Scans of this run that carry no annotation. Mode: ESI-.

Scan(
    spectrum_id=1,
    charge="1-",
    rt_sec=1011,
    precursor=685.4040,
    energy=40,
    mass_to_charge=np.array([54.9025,302.2983,381.1598,532.6481,562.3976]),
    relInt=np.array([95.17,97.85,100.00,93.26,89.26])
)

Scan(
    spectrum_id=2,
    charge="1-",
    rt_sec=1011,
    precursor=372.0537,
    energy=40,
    mass_to_charge=np.array([59.0141,141.9949,220.0136,302.2902,372.0547]),
    relInt=np.array([34.13,27.88,31.03,62.40,100.00])
)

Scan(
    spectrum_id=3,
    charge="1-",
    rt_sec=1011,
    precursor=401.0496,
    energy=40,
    mass_to_charge=np.array([65.9471,113.1292,383.0396,401.0462]),
    relInt=np.array([19.96,21.37,100.00,30.08])
)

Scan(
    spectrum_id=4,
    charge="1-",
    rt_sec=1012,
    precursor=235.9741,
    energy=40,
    mass_to_charge=np.array([59.0140,191.9844,235.9739]),
    relInt=np.array([100.00,7.26,4.73])
)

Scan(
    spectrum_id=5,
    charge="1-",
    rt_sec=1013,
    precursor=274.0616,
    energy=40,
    mass_to_charge=np.array([129.0213,130.0175,131.0143,143.0370,144.0329,230.0552,231.0504,251.8822,256.0491,274.0610]),
    relInt=np.array([65.62,100.00,15.94,17.11,34.57,13.02,45.02,12.08,12.84,49.58])
)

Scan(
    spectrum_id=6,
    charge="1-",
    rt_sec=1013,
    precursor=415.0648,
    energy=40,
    mass_to_charge=np.array([223.7793,302.2784,302.3118,350.3603,366.1901,371.0537,383.0380,397.0516,398.0383,415.0654]),
    relInt=np.array([47.51,100.00,58.54,51.03,49.85,50.73,69.92,52.00,45.31,97.71])
)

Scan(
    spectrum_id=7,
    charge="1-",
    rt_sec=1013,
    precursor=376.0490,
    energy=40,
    mass_to_charge=np.array([58.6760,99.2371,315.8212,345.6072,358.0406]),
    relInt=np.array([75.88,77.39,76.27,73.88,100.00])
)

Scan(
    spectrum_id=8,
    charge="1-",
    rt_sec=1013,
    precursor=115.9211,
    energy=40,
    mass_to_charge=np.array([99.9261,100.9263,115.9210]),
    relInt=np.array([39.09,1.27,100.00])
)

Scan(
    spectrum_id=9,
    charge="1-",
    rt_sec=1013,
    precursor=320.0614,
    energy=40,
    mass_to_charge=np.array([130.0185,174.0244,175.0208,188.0399,189.0368,210.1405,288.0363,302.0507,302.2963,320.0603]),
    relInt=np.array([33.18,76.86,78.08,57.18,57.67,33.98,37.70,100.00,49.17,43.77])
)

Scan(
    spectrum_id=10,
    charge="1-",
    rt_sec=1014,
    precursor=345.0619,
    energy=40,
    mass_to_charge=np.array([224.8232,302.2975,327.0494,345.0631]),
    relInt=np.array([34.96,80.08,49.10,100.00])
)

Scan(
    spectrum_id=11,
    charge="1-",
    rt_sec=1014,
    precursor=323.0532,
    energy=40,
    mass_to_charge=np.array([81.5928,128.0480,143.7261,190.5455]),
    relInt=np.array([89.55,98.29,100.00,86.67])
)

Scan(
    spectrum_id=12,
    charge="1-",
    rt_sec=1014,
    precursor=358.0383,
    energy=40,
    mass_to_charge=np.array([66.0079,94.9477,149.1264,244.2644,314.0319,358.0394]),
    relInt=np.array([10.83,10.50,15.01,11.63,51.61,100.00])
)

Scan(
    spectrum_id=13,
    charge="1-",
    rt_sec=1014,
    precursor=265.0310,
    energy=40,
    mass_to_charge=np.array([131.0140,132.0131,133.0094,221.0231,245.0252,247.0198,265.0321]),
    relInt=np.array([22.46,3.43,100.00,27.05,3.39,9.97,29.25])
)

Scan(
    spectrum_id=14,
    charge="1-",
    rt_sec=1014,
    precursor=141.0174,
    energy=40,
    mass_to_charge=np.array([59.0140,88.7858,106.1266,114.1791,123.9730]),
    relInt=np.array([100.00,3.27,3.62,3.13,3.29])
)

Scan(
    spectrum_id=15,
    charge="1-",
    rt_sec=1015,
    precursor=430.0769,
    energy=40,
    mass_to_charge=np.array([66.9213,101.1358,159.9536,316.3208]),
    relInt=np.array([87.21,88.57,82.18,100.00])
)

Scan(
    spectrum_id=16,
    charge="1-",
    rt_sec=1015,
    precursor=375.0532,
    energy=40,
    mass_to_charge=np.array([214.1995,251.3156,306.2386,357.0427,371.8051]),
    relInt=np.array([52.93,55.32,58.45,100.00,61.77])
)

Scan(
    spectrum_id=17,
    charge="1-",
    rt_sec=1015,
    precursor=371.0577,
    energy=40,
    mass_to_charge=np.array([59.0140,66.9004,71.9023,77.0440,78.9580,179.0904,302.3067,327.0497,371.0576]),
    relInt=np.array([36.01,21.25,21.59,18.77,20.14,23.62,63.38,34.35,100.00])
)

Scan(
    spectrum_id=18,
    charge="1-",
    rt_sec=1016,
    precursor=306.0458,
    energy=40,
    mass_to_charge=np.array([130.0175,131.0139,174.0245,175.0208,244.0278,262.0394,263.0362,288.0353,289.0316,306.0459]),
    relInt=np.array([20.18,27.83,95.41,86.82,12.46,14.25,4.02,100.00,10.38,30.42])
)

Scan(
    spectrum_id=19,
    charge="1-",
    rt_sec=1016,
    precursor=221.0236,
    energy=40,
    mass_to_charge=np.array([87.0068,88.0055,89.0025,107.0126,143.9345,160.9379,177.0159,178.9476,203.0129,221.0235]),
    relInt=np.array([3.47,0.95,10.35,1.37,0.66,0.96,2.85,1.02,2.50,100.00])
)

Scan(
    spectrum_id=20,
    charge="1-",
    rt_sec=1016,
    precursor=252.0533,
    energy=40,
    mass_to_charge=np.array([98.9295,101.1351,162.0771,209.2026,233.9892]),
    relInt=np.array([86.96,100.00,82.96,87.45,97.46])
)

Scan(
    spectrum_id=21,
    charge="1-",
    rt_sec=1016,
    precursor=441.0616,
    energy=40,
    mass_to_charge=np.array([200.9565,302.2998,318.7680,363.2114,441.0616]),
    relInt=np.array([25.76,38.28,29.96,32.54,100.00])
)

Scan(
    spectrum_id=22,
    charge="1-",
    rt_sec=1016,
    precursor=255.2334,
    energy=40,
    mass_to_charge=np.array([255.1691,255.2337,255.3159]),
    relInt=np.array([1.16,100.00,1.02])
)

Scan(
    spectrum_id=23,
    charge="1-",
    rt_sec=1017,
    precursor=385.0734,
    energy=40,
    mass_to_charge=np.array([59.0140,177.8517,235.9755,236.9734,302.2867,371.0587,385.0739]),
    relInt=np.array([100.00,15.39,26.81,21.91,32.79,21.84,54.05])
)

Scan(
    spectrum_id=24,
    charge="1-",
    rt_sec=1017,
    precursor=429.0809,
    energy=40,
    mass_to_charge=np.array([67.9815,101.1376,148.8200,167.0161,249.2787,346.1053]),
    relInt=np.array([84.10,100.00,88.73,85.68,87.75,90.86])
)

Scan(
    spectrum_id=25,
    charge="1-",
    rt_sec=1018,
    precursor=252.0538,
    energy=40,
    mass_to_charge=np.array([68.3839,82.5120,86.4427,97.6449,121.9483]),
    relInt=np.array([89.89,100.00,96.44,87.50,97.71])
)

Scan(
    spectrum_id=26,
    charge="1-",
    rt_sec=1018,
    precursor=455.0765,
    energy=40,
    mass_to_charge=np.array([54.4790,74.2031,75.5446,90.8537,96.5594,125.2095,126.5836,214.0308,225.8298,455.0756]),
    relInt=np.array([39.28,47.05,45.65,36.25,42.82,38.13,35.23,39.58,40.58,100.00])
)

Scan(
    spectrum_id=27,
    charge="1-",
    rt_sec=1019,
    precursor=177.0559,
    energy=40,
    mass_to_charge=np.array([59.0140,73.0693,145.0294,146.8986,177.0555]),
    relInt=np.array([84.33,14.81,100.00,20.91,25.46])
)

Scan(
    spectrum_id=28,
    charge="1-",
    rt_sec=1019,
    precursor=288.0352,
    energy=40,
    mass_to_charge=np.array([59.0137,73.0690,244.0288,288.0355]),
    relInt=np.array([2.70,2.37,4.51,100.00])
)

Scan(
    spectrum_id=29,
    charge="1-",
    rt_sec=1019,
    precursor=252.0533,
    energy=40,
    mass_to_charge=np.array([50.7077,52.3112]),
    relInt=np.array([82.76,100.00])
)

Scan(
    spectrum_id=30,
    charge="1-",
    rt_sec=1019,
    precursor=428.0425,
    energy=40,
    mass_to_charge=np.array([62.0637,122.7226,307.3543,428.0385]),
    relInt=np.array([35.38,60.55,48.44,100.00])
)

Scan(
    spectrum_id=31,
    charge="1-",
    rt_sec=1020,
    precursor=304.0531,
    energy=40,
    mass_to_charge=np.array([129.0217,130.0178,172.0320,173.0280,174.0245,175.0212,261.0429,286.0430,287.0369,304.0507]),
    relInt=np.array([11.05,25.29,13.77,100.00,90.62,11.09,11.63,82.91,36.21,36.82])
)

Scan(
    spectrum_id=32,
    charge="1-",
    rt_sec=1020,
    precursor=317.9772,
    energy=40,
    mass_to_charge=np.array([59.0140,123.0828,194.8165,235.9735,300.0586,302.2988]),
    relInt=np.array([100.00,13.27,15.09,43.26,17.50,22.95])
)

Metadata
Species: Mus musculus
Instrument: Thermo Q Exactive HF hybrid Orbitrap
Study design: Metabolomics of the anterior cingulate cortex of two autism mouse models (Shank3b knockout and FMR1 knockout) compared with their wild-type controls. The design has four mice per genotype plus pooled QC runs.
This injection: genotype: FMR1 knockout; material: anterior cingulate cortex; chromatography: Reversed phase; Thermo Hypersil GOLD aQ (100 x 2.1mm,1.9um)
Study: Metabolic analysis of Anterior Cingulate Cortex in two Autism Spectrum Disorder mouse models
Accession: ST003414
